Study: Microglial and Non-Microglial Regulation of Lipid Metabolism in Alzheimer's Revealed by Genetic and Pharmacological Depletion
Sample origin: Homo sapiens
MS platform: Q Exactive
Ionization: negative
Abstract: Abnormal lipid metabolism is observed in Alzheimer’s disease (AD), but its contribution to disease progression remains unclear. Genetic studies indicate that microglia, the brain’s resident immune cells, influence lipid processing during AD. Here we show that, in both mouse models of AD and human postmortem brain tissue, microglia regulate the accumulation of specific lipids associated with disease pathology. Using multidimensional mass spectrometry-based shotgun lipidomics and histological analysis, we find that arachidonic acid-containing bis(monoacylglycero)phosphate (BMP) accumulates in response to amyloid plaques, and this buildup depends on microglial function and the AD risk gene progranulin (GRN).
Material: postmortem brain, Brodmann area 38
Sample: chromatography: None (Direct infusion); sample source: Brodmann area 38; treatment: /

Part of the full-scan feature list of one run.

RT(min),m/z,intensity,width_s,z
1.07,869.601,8.4e4,3,-
1.07,844.534,7.2e4,4,-
1.07,592.943,6.7e4,5,-
1.07,823.560,5.5e4,2,-
1.07,835.171,5.0e4,6,-
1.07,730.480,4.3e4,8,-
1.08,614.751,8.4e4,14,-
1.08,582.373,7.9e4,9,-
1.09,905.510,1.3e5,5,-
1.09,715.500,1.0e5,5,-
1.09,582.875,1.0e5,3,-
1.09,759.494,8.9e4,10,-
1.09,744.510,7.9e4,7,-
1.09,721.456,7.7e4,5,-
1.09,827.512,5.4e4,6,-
1.09,565.277,5.1e4,4,-
1.10,820.541,1.6e5,5,-
1.10,601.492,1.6e5,5,-
1.10,736.434,1.5e5,10,-
1.10,760.543,1.4e5,4,-
1.10,934.534,1.3e5,5,-
1.10,629.540,1.2e5,7,-
1.10,766.564,1.0e5,8,-
1.10,729.009,1.0e5,5,-
1.10,804.560,8.8e4,4,-
1.10,847.544,8.8e4,6,-
1.10,651.401,8.6e4,12,-
1.10,600.526,8.6e4,6,-
1.10,682.439,8.4e4,5,-
1.10,773.546,7.6e4,7,-
1.10,992.915,6.9e4,4,-
1.10,678.239,6.8e4,7,-
1.10,748.494,5.6e4,5,-
1.10,746.526,5.2e4,3,-
1.11,607.380,1.3e5,5,-
1.11,867.510,1.2e5,5,-
1.11,783.494,1.1e5,5,-
1.11,870.613,8.1e4,4,-
1.11,772.478,7.3e4,6,-
1.11,767.512,6.1e4,12,-
1.11,891.596,6.0e4,5,-
1.11,792.930,2.8e4,6,-
1.12,592.860,1.5e5,13,-
1.12,862.601,1.5e5,4,-
1.12,812.572,1.3e5,4,1
1.12,630.535,1.3e5,3,-
1.12,773.485,1.3e5,5,2
1.12,756.511,1.3e5,4,-
1.12,604.357,1.2e5,4,2
1.12,788.574,1.2e5,12,-
1.12,794.525,1.2e5,7,-
1.12,851.519,1.1e5,4,-
1.12,871.562,1.1e5,4,-
1.12,870.467,1.1e5,5,-
1.12,915.489,1.1e5,8,-
1.12,958.533,1.0e5,7,-
1.12,975.530,1.0e5,5,-
1.12,931.628,9.8e4,5,-
1.12,759.472,9.5e4,4,2
1.12,824.570,9.3e4,7,-
1.12,622.481,9.2e4,3,-
1.12,702.509,8.6e4,6,-
1.12,845.557,8.3e4,6,-
1.12,970.931,8.0e4,7,-
1.12,876.579,7.7e4,2,-
1.12,833.873,7.5e4,4,-
1.12,846.783,6.7e4,2,-
1.12,618.875,1.6e5,5,-
1.12,658.376,1.5e5,5,-
1.12,907.526,1.5e5,5,-
1.12,714.465,1.4e5,10,-
1.12,797.542,1.2e5,5,-
1.12,768.539,1.2e5,4,-
1.12,588.488,1.1e5,7,-
1.12,716.517,1.1e5,8,-
1.12,834.257,1.0e5,7,-
1.12,709.456,9.7e4,7,-
1.12,646.608,8.5e4,6,-
1.12,979.556,8.3e4,14,-
1.12,732.475,8.1e4,13,-
1.12,896.535,7.8e4,4,1
1.12,621.416,3.9e4,5,-
1.13,827.557,1.2e5,7,-
1.13,887.839,7.7e4,14,-
1.15,919.665,7.3e4,8,-
1.15,844.511,5.0e4,5,-
1.15,619.377,4.5e4,5,-
1.17,872.565,5.2e4,20,-
1.19,721.958,7.0e4,13,-
1.19,835.172,5.6e4,6,-
1.19,840.595,3.2e4,5,-
1.21,749.524,1.4e5,6,-
1.21,678.619,5.4e4,8,-
1.21,666.437,4.7e4,4,-
1.21,835.785,4.7e4,4,-
1.22,722.507,1.3e5,15,-
1.22,835.578,1.1e5,25,-
1.22,615.253,6.4e4,5,-
1.22,720.495,5.6e4,6,-
1.22,823.575,5.4e4,5,-
1.22,974.822,4.7e4,4,-
1.23,885.586,1.6e5,14,-
1.23,678.459,1.4e5,5,-
1.23,867.509,1.0e5,6,1
1.23,760.941,6.2e4,3,-
1.23,720.853,5.7e4,10,-
1.23,622.481,3.0e4,5,-
1.23,746.526,2.9e4,2,-
1.24,768.539,1.1e5,4,-
1.24,870.614,1.1e5,5,-
1.24,880.600,8.4e4,7,-
1.24,686.943,6.6e4,3,-
1.24,616.357,6.4e4,4,-
1.25,701.524,8.4e4,4,-
1.25,759.973,6.0e4,4,-
1.25,621.416,3.8e4,5,-
1.26,678.458,1.2e5,3,-
1.26,922.647,7.7e4,6,-
1.26,845.638,6.3e4,11,-
1.26,702.509,6.3e4,4,-
1.26,757.514,4.6e4,3,-
1.27,844.511,6.0e4,3,-
1.28,716.003,4.8e4,5,-
1.28,792.929,4.5e4,3,-
1.31,845.558,5.5e4,3,-
1.31,586.345,5.1e4,5,-
1.33,794.525,1.1e5,3,-
1.33,899.556,4.2e4,4,-
1.33,788.572,1.1e5,7,-
1.33,890.592,1.0e5,2,-
1.33,934.534,9.4e4,4,-
1.33,614.751,9.3e4,2,-
1.33,719.483,6.7e4,6,-
1.33,860.585,5.9e4,3,-
1.33,751.520,3.6e4,4,-
1.34,607.883,1.3e5,2,-
1.34,701.989,1.2e5,14,-
1.35,744.510,9.5e4,17,-
1.35,732.475,6.5e4,7,-
1.36,605.867,1.6e5,13,-
1.36,975.773,1.6e5,6,-
1.36,678.458,1.5e5,8,-
1.36,942.799,1.3e5,12,-
1.36,730.496,1.3e5,7,-
1.36,877.619,1.3e5,13,-
1.36,556.312,1.2e5,10,-
1.36,862.645,1.1e5,8,-
1.36,596.385,9.0e4,19,-
1.36,772.980,8.6e4,9,-
1.36,627.526,8.5e4,7,-
1.36,975.532,8.2e4,13,-
1.36,835.169,7.0e4,7,-
1.36,897.540,6.1e4,5,-
1.37,759.495,1.2e5,6,-
1.37,903.598,1.1e5,5,-
1.37,721.958,9.7e4,18,-
1.37,607.467,8.9e4,17,-
1.37,908.529,8.2e4,9,-
1.37,880.599,8.1e4,3,-
1.37,646.608,7.3e4,6,-
1.37,563.518,7.3e4,6,-
1.37,743.535,6.9e4,7,-
1.37,842.925,6.5e4,3,-
1.37,792.523,4.9e4,4,-
1.39,889.571,1.4e5,10,-
1.39,843.530,1.2e5,6,-
1.39,593.403,1.2e5,9,-
1.39,950.529,1.1e5,8,-
1.39,834.777,1.0e5,7,1
1.39,559.467,1.0e5,5,-
1.39,869.602,8.5e4,6,-
1.39,686.851,7.8e4,4,-
1.39,589.491,6.7e4,5,-
1.39,885.824,5.8e4,5,-
1.39,678.235,5.0e4,6,-
1.40,788.574,1.6e5,3,-
1.40,698.966,1.6e5,10,-
1.40,889.553,1.6e5,10,-
1.40,770.525,1.6e5,14,1
1.40,604.357,1.5e5,4,-
1.40,974.529,1.5e5,4,-
1.40,802.509,1.5e5,4,-
1.40,901.536,1.4e5,4,-
1.40,618.875,1.3e5,14,-
1.40,797.542,1.2e5,7,-
1.40,915.488,1.2e5,3,-
1.40,640.340,1.1e5,5,-
1.40,759.471,1.1e5,3,2
1.40,860.933,1.1e5,5,-
1.40,818.576,1.1e5,5,-
1.40,614.751,1.1e5,13,2
1.40,630.535,1.1e5,10,-
1.40,828.568,1.0e5,10,-
1.40,896.557,1.0e5,4,-
1.40,607.882,9.6e4,3,-
1.40,934.534,9.5e4,3,-
1.40,682.440,9.3e4,7,-
1.40,979.556,9.0e4,8,-
1.40,743.481,9.0e4,4,-
1.40,834.263,8.8e4,12,-
